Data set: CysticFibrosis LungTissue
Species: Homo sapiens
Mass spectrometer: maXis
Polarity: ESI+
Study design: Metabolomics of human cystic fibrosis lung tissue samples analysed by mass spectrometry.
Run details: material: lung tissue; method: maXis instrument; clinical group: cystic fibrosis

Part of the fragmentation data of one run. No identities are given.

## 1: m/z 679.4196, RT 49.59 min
184.0772=60
219.1730=97
340.3411=58
454.2943=81
677.3853=104
679.4135=1000

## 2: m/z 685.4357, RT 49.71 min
184.0721=71
637.2028=110
683.2643=140
683.5005=51
685.4298=1000

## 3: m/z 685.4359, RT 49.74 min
617.4554=65
637.1910=46
668.7214=74
682.6133=48
683.2500=116
683.2615=97
683.4090=79
685.4352=1000

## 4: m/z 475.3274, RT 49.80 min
474.3044=41
474.4404=41
475.3211=1000

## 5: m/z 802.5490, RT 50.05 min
93.0822=69
105.0641=74
136.1090=89
146.9799=174
149.1289=80
184.0729=1000
185.0691=114
249.1678=73
413.2788=90
623.4931=86
625.5185=74
645.4518=86
646.5032=67
721.4492=75
757.5151=84
769.4625=95
780.5563=126
802.5370=67

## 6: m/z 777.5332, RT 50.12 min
146.9825=1000
164.0026=91
184.0712=231
239.2859=91
240.2432=85
443.2388=147
478.3422=108
575.5086=516
576.5073=213
593.4276=98
597.4876=663
598.4830=251
621.8930=89
639.5941=79
721.4847=205
722.4797=148
774.5341=112
775.2368=86

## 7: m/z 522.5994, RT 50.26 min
270.3100=104
522.6005=1000

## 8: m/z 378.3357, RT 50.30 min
311.2145=62
376.2774=39
376.3234=57
378.3348=1000

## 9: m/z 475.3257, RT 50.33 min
344.1753=89
472.2196=60
473.3141=51
473.3540=64
475.3288=1000

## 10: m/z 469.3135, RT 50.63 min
304.0091=38
325.1978=38
452.3719=55
469.3140=1000

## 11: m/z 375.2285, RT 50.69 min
70.1442=356
373.2176=238
375.2287=1000

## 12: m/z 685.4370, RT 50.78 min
615.4905=75
651.9195=67
683.2345=133
683.4058=50
685.4395=1000
